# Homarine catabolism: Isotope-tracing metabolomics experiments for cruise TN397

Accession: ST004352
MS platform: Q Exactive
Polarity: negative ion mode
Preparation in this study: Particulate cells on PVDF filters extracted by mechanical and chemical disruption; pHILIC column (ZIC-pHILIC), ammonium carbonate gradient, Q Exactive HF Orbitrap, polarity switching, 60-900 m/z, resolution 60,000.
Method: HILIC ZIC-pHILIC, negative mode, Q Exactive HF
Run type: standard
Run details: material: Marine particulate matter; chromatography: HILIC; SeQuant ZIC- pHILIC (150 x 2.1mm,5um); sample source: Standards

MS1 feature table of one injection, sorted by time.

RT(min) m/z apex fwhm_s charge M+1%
4.18 164.0460 1.4e5 4 - -
4.18 102.0550 1.4e5 132 - -
4.18 123.0190 1.4e5 6 - -
4.18 151.0506 1.4e5 9 - -
4.18 239.1057 1.4e5 6 - -
4.18 143.0355 1.3e5 18 - -
4.18 112.0395 1.3e5 15 - -
4.18 200.0576 1.3e5 4 - -
4.18 242.1048 1.3e5 6 - -
4.18 217.0843 1.3e5 5 - -
4.18 147.0305 1.2e5 9 - -
4.18 88.0029 1.2e5 17 - -
4.18 128.0344 1.2e5 18 - -
4.18 110.0714 1.2e5 6 - -
4.18 191.0571 1.2e5 14 - -
4.18 110.0238 1.1e5 18 - -
4.18 119.0480 1.1e5 15 - -
4.18 211.0737 1.1e5 7 - -
4.18 187.0734 1.1e5 25 - -
4.18 101.0346 1.1e5 8 - -
4.18 180.0775 1.1e5 13 - -
4.18 153.0663 1.0e5 5 - -
4.18 177.0412 9.9e4 8 - -
4.18 97.0509 9.5e4 14 - -
4.18 93.0196 9.4e4 20 - -
4.18 164.0572 9.3e4 23 - -
4.18 255.1004 9.0e4 6 - -
4.18 126.0300 8.7e4 8 - -
4.18 158.0353 8.5e4 15 - -
4.18 215.0937 8.2e4 5 - -
4.18 108.0446 8.0e4 84 - -
4.18 147.0557 7.8e4 6 - -
4.18 224.0942 7.8e4 15 - -
4.18 182.0468 6.8e4 19 - -
4.18 125.0540 6.5e4 10 - -
4.18 187.0985 5.7e4 22 - -
4.18 129.0450 4.8e4 10 - -
4.18 203.0571 4.6e4 8 - -
4.18 239.1132 4.3e4 26 - -
4.21 172.0511 5.5e4 9 - -
4.22 137.0712 7.2e4 39 - -
4.22 164.0653 7.1e4 45 - -
4.22 141.0007 6.8e4 18 - -
4.24 61.0166 5.7e5 7 - -
4.24 104.0244 2.4e5 12 - -
4.24 123.0667 2.2e5 26 - -
4.24 120.0194 1.7e5 30 - -
4.24 138.0301 1.4e5 30 - -
4.24 119.0354 1.4e5 12 - -
4.24 117.0197 1.4e5 16 - -
4.24 243.1002 1.2e5 22 - -
4.24 80.0243 1.2e5 4 - -
4.24 170.0468 6.6e4 12 - -
4.24 151.0699 6.1e4 19 - -
4.24 97.0034 5.4e4 4 - -
4.27 61.0040 1.0e5 7 - -
4.27 116.0344 5.1e4 19 - -
4.27 135.0384 4.6e4 6 - -
4.27 112.0143 4.5e4 20 - -
4.30 134.0545 8.2e4 19 - -
4.30 108.0323 7.3e4 13 - -
4.30 336.3279 6.6e4 20 - -
4.30 158.0546 5.3e4 19 - -
4.31 91.0210 2.1e5 53 - -
4.31 117.0548 4.8e4 22 - -
4.33 210.0593 6.4e4 18 - -
4.33 61.0368 5.5e4 16 - -
4.33 185.0461 4.7e4 22 - -
4.34 68.0243 8.5e4 26 - -
4.34 82.0481 5.5e4 43 - -
4.36 240.1003 5.2e4 9 - -
4.36 199.0623 4.8e4 4 - -
4.37 61.0271 9.1e4 11 - -
4.39 61.0100 6.4e4 7 - -
4.40 227.0883 4.3e4 18 - -
4.44 61.0173 5.0e5 11 - -
4.45 196.0626 1.1e5 25 - -
4.45 138.0188 6.8e4 29 - -
4.45 217.0845 4.9e4 9 - -
4.47 76.9869 5.3e5 7 - -
4.47 119.0480 6.5e4 4 - -
4.47 158.0353 6.1e4 7 - -
4.47 97.0033 4.9e4 8 - -
4.47 255.1001 4.1e4 5 - -
4.48 117.0197 1.2e5 12 - -
4.48 66.0166 7.9e4 36 - -
4.48 85.0032 4.8e4 10 - -
4.48 92.0131 4.5e4 5 - -
4.50 187.0814 4.9e4 11 - -
4.51 61.0066 6.4e4 8 - -
4.53 215.1049 4.2e4 5 - -
4.54 61.0015 2.5e5 11 - -
4.56 116.0245 3.8e5 57 - -
4.56 146.0353 2.2e5 5 - -
4.56 155.0357 1.2e5 8 - -
4.56 147.0557 8.6e4 28 - -
4.56 149.0826 8.0e4 14 - -
4.56 166.0617 7.6e4 7 - -
4.56 124.0589 5.3e4 44 - -
4.56 131.0606 4.8e4 24 - -
4.57 224.0941 6.7e4 10 - -
4.57 230.1396 5.0e4 4 - -
4.57 175.0984 4.5e4 9 - -
4.60 61.9982 1.3e5 25 - -
4.60 149.0712 5.4e4 13 - -
4.60 148.0702 5.4e4 14 - -
4.62 221.1546 4.6e4 15 - -
4.65 160.0623 3.1e5 4 - -
4.65 200.0939 2.9e5 9 - -
4.65 179.0570 2.7e5 5 - -
4.65 225.0894 2.7e5 5 - -
4.65 164.0824 2.1e5 10 - -
4.65 112.0397 1.9e5 4 - -
4.65 146.0546 1.4e5 16 - -
4.65 218.1047 1.4e5 5 - -
4.65 164.0571 1.3e5 6 - -
4.65 203.0935 1.3e5 9 - -
4.65 176.0825 1.2e5 7 - -
4.65 110.0714 1.2e5 4 - -
4.65 154.0615 1.1e5 5 - -
4.65 223.0738 1.1e5 13 - -
4.65 139.0617 1.0e5 10 - -
4.65 179.0934 1.0e5 15 - -
4.65 126.0300 1.0e5 8 - -
4.65 119.0480 9.3e4 15 - -
4.65 237.0895 9.0e4 38 - -
4.65 255.1003 8.1e4 8 - -
4.65 132.0195 8.1e4 43 - -
4.65 241.0843 8.0e4 34 - -
4.65 99.0553 7.2e4 24 - -
4.65 129.0297 7.1e4 13 - -
4.65 137.0712 6.8e4 15 - -
4.65 215.0938 6.4e4 7 - -
4.65 152.0822 6.3e4 14 - -
4.65 137.0236 5.9e4 13 - -
4.65 108.0324 5.5e4 13 - -
4.65 151.0699 4.3e4 15 - -
4.66 210.0595 4.9e4 7 - -
4.66 239.1131 4.7e4 25 - -
4.69 293.1768 5.1e4 5 - -
4.71 61.0268 9.9e4 27 - -
4.72 61.0167 5.7e5 8 - -
4.74 82.0481 6.7e4 11 - -
4.74 160.0703 5.6e4 22 - -
4.74 336.3280 5.3e4 18 - -
4.74 227.0875 4.8e4 12 - -
4.75 117.0199 9.8e4 9 - -
4.75 154.9468 5.8e4 5 - -
4.77 131.0705 1.5e5 52 - -
4.77 136.0338 1.4e5 18 - -
4.78 171.1385 5.5e4 10 - -
4.81 76.9869 5.6e5 7 - -
4.81 98.0349 1.8e5 24 - -
4.81 123.0303 7.6e4 33 - -
4.81 61.0104 6.7e4 17 - -
4.81 93.0197 6.7e4 7 - -
4.81 178.0729 6.1e4 6 - -
4.81 154.0615 5.6e4 10 - -
4.81 114.0551 4.6e4 10 - -
4.83 211.0735 1.0e5 15 - -
4.83 112.0506 8.9e4 6 - -
4.83 61.0365 6.1e4 5 - -
4.84 146.0464 7.3e4 20 - -
4.86 213.0730 8.3e4 25 - -
4.86 124.0589 6.1e4 8 - -
4.86 97.0033 6.0e4 14 - -
4.86 182.0467 5.6e4 7 - -
4.86 185.0463 5.1e4 5 - -
4.86 142.0502 4.1e4 7 - -
4.90 249.9769 5.9e5 460 - -
4.90 61.0092 7.5e4 26 - -
4.92 61.0358 1.4e5 15 - -
4.92 316.7396 1.2e5 15 - -
4.92 318.7378 8.4e4 13 - -
4.93 96.9688 2.0e5 47 - -
4.93 214.0807 6.1e4 13 - -
4.93 96.0193 5.9e4 6 - -
4.93 75.0326 5.4e4 6 - -
4.95 380.7147 4.8e5 6 - -
4.95 96.0081 1.5e5 17 - -
4.95 80.0243 9.1e4 52 - -
4.95 227.0854 7.1e4 29 - -
4.95 171.1384 6.9e4 11 - -
4.95 170.0467 5.7e4 13 - -
4.96 292.1409 1.4e5 11 - -
4.96 150.0301 8.1e4 46 - -
4.96 138.0188 6.0e4 9 - -
4.98 61.0017 2.7e5 8 - -
4.98 215.1049 1.0e5 6 - -
4.98 200.0576 7.8e4 54 - -
4.98 300.8707 6.6e4 5 - -
4.98 218.1047 6.5e4 8 - -
4.98 137.0541 6.5e4 6 - -
4.99 115.0755 2.1e5 8 - -
4.99 61.0272 1.0e5 22 - -
4.99 115.0139 5.3e4 6 - -
4.99 97.0033 5.0e4 16 - -
5.01 179.0570 1.3e5 19 - -
5.01 154.0616 7.7e4 8 - -
5.01 126.0664 7.3e4 22 - -
5.01 108.0323 7.1e4 9 - -
5.01 241.0844 7.1e4 17 - -
5.01 149.0271 6.3e4 9 - -
5.01 164.0654 5.7e4 9 - -
5.01 179.0935 4.4e4 9 - -
5.02 74.0317 2.4e5 26 - -
5.02 132.0388 6.6e4 6 - -
5.02 158.0354 6.5e4 15 - -
5.02 255.1004 5.0e4 9 - -
5.04 149.0825 9.4e4 48 - -
5.04 230.1398 6.9e4 37 - -
5.04 191.0571 6.7e4 22 - -
5.04 182.0468 6.3e4 14 - -
5.04 178.0728 5.3e4 7 - -
5.04 99.0554 5.0e4 11 - -
5.07 110.0714 8.5e4 27 - -
5.07 242.1050 6.6e4 10 - -
5.07 132.0194 6.4e4 15 - -
5.08 115.0391 1.2e5 15 - -
5.08 96.0193 6.1e4 6 - -
5.08 180.0774 5.2e4 9 - -
5.12 61.0045 1.1e5 9 - -
5.12 238.1281 4.9e4 8 - -
5.12 114.0551 4.4e4 9 - -
5.16 117.0199 1.2e5 22 - -
5.16 229.0844 1.1e5 13 - -
5.16 132.0388 7.4e4 8 - -
5.16 230.1049 6.6e4 25 - -
5.16 147.0556 5.2e4 7 - -
5.16 160.0703 4.9e4 8 - -
5.17 210.0784 1.3e5 13 - -
5.17 61.0270 1.0e5 19 - -
5.17 146.0464 7.6e4 7 - -
5.17 88.0474 6.2e4 24 - -
5.17 172.0511 5.4e4 7 - -
5.17 126.0301 4.7e4 6 - -
5.19 92.0131 6.3e4 5 - -
5.19 176.0937 5.4e4 18 - -
5.19 115.0140 5.1e4 15 - -
5.19 239.1131 5.0e4 10 - -
5.19 186.1497 4.7e4 15 - -
5.19 193.0729 4.7e4 8 - -
5.21 187.0984 5.6e4 13 - -
5.21 152.0823 5.4e4 15 - -
5.21 137.0542 4.7e4 11 - -
5.24 61.0173 5.6e5 6 - -
5.24 227.1052 7.1e4 11 - -
5.24 139.0617 5.6e4 15 - -
5.24 171.1386 4.2e4 5 - -
5.25 61.0359 1.4e5 23 - -
5.25 213.0733 7.3e4 4 - -
5.25 264.1094 5.9e4 25 - -
5.26 215.1049 4.2e4 7 - -
5.28 61.0101 6.5e4 12 - -
5.30 100.0030 7.2e4 41 - -
5.30 66.0166 5.3e4 6 - -
5.31 126.0300 6.0e4 10 - -
5.33 197.0426 1.5e5 14 - -
5.33 215.0741 7.7e4 54 - -
5.36 135.0434 1.3e5 22 - -
5.36 336.3277 5.7e4 12 - -
5.36 102.0296 5.5e4 8 - -
5.37 158.0353 5.5e4 7 - -
5.37 82.0481 4.2e4 14 - -
5.39 284.2681 1.3e5 30 - -
5.39 87.0189 7.0e4 22 - -
5.39 193.0729 6.3e4 6 - -
5.39 241.0846 6.2e4 11 - -
5.39 142.0502 5.9e4 13 - -
5.40 94.0036 1.7e5 4 - -
5.40 76.0029 1.4e5 53 - -
5.40 115.0503 1.2e5 10 - -
5.40 166.0617 1.2e5 15 - -
5.40 68.0243 9.3e4 37 - -
5.40 205.0729 8.0e4 33 - -
5.40 223.0737 8.0e4 7 - -
5.40 131.0435 7.6e4 33 - -
5.40 178.0730 6.4e4 21 - -
5.40 170.0467 5.5e4 6 - -
5.40 152.0823 5.3e4 6 - -
5.40 124.0589 4.5e4 15 - -
5.42 164.0653 7.0e4 27 - -
5.42 160.0703 6.0e4 6 - -
5.42 148.0702 5.6e4 11 - -
5.42 97.0509 4.1e4 6 - -
5.43 112.0506 4.0e5 5 - -
5.43 99.0554 8.8e4 11 - -
5.43 215.1048 8.4e4 13 - -
5.43 151.0506 6.8e4 27 - -
5.45 239.1402 6.3e4 35 - -
5.46 227.1051 5.9e4 16 - -
5.48 96.9764 2.8e5 129 - -
5.49 229.0846 5.6e4 18 - -
5.51 132.0387 5.8e4 16 - -
5.51 227.0812 5.6e4 15 - -
5.52 170.9963 9.0e4 44 - -
5.52 129.0300 6.8e4 15 - -
5.54 115.0059 7.9e4 17 - -
5.55 224.0943 7.6e4 7 - -
5.55 110.0714 7.4e4 16 - -
5.55 91.0390 6.8e4 8 - -
5.55 176.0937 6.6e4 7 - -
5.55 149.0542 6.2e4 17 - -
5.55 172.0705 5.3e4 8 - -
5.57 178.0617 8.2e4 14 - -
5.57 96.0445 7.6e4 13 - -
5.57 243.1002 6.2e4 37 - -
5.57 99.0554 6.0e4 6 - -
5.57 137.0541 5.8e4 10 - -
5.57 114.0550 5.4e4 21 - -
5.57 175.0987 4.2e4 6 - -
5.60 61.0096 7.4e4 29 - -
5.60 230.1048 6.8e4 7 - -
5.60 170.0466 5.3e4 7 - -
5.61 218.1047 1.1e5 7 - -
5.61 126.0664 8.2e4 9 - -
5.64 283.2647 4.3e5 395 - -
5.64 117.0548 2.2e5 39 - -
5.64 95.9751 7.2e4 20 - -
5.67 221.1547 6.3e4 55 - -
5.69 114.9353 9.2e4 87 - -
5.69 100.9699 7.3e4 20 - -
5.72 61.0024 2.4e5 8 - -
5.72 101.0045 7.4e4 33 - -
5.72 179.0934 5.5e4 17 - -
5.73 264.1098 4.3e4 8 - -
5.75 74.9927 3.0e5 4 - -
5.75 61.0359 1.3e5 14 - -
5.75 141.0661 7.9e4 11 - -
5.75 101.0767 5.4e4 8 - -
5.77 146.0716 5.5e5 5 - -
5.77 135.0668 4.9e5 5 - -
5.77 177.0777 4.6e5 9 - -
5.77 108.0193 4.5e5 6 - -
5.77 149.0462 4.4e5 5 - -
5.77 162.0667 4.4e5 8 - -
5.77 67.0290 4.4e5 8 - -
5.77 134.0715 4.1e5 6 - -
5.77 172.0623 4.1e5 8 - -
5.77 173.0827 3.5e5 8 - -
5.77 225.0893 2.8e5 4 - -
5.77 200.0940 2.7e5 6 - -
5.77 160.0622 2.6e5 8 - -
5.77 104.0244 2.5e5 7 - -
5.77 135.0555 2.5e5 6 - -
5.77 158.0465 2.4e5 7 - -
5.77 184.0625 2.4e5 8 - -
5.77 190.0731 2.4e5 5 - -
5.77 84.0193 2.2e5 6 - -
5.77 216.0891 2.0e5 11 - -
5.77 94.0401 1.9e5 6 - -
5.77 178.0617 1.9e5 5 - -
5.77 108.0386 1.9e5 5 - -
5.77 94.0288 1.9e5 9 - -
5.77 119.0241 1.8e5 8 - -
5.77 133.0399 1.8e5 7 - -
5.77 183.0672 1.7e5 14 - -
5.77 174.0668 1.7e5 6 - -
5.77 230.1049 1.7e5 3 - -
5.77 179.0571 1.6e5 4 - -
5.77 151.0618 1.5e5 10 - -
5.77 204.0888 1.4e5 6 - -
5.77 191.0935 1.3e5 10 - -
5.77 149.0826 1.3e5 5 - -
5.77 112.0397 1.2e5 6 - -
5.77 176.0825 1.2e5 43 - -
5.77 85.0396 1.2e5 22 - -
5.77 119.0354 1.2e5 9 - -
5.77 187.0734 1.2e5 6 - -
5.77 146.0465 1.1e5 9 - -
5.77 176.0573 1.1e5 6 - -
5.77 154.0616 1.0e5 15 - -
5.77 178.0730 9.7e4 14 - -
5.77 110.0714 9.6e4 12 - -
5.77 134.0545 9.3e4 6 - -
5.77 223.0737 8.3e4 6 - -
5.77 193.0729 8.1e4 13 - -
5.77 255.1003 8.0e4 6 - -
5.77 189.0891 7.9e4 24 - -
5.77 108.0323 7.7e4 6 - -
5.77 68.0243 7.6e4 18 - -
5.77 182.0469 7.5e4 10 - -
5.77 237.0894 7.4e4 6 - -
5.77 180.0774 7.1e4 7 - -
5.77 137.0712 6.9e4 6 - -
5.77 176.0461 6.8e4 6 - -
5.77 187.0984 6.7e4 6 - -
5.77 176.0938 6.3e4 4 - -
5.77 99.0554 6.3e4 6 - -
5.77 114.0551 6.1e4 8 - -
5.77 123.0303 5.0e4 6 - -
5.78 187.0616 2.2e5 63 - -
5.78 227.1052 1.0e5 7 - -
5.78 218.1047 8.2e4 9 - -
5.78 126.0301 7.0e4 12 - -
5.78 191.0571 5.8e4 32 - -
5.78 154.9468 5.7e4 6 - -
5.80 96.9838 7.9e4 38 - -
5.83 210.0595 5.0e4 12 - -
5.86 101.0044 1.0e5 19 - -
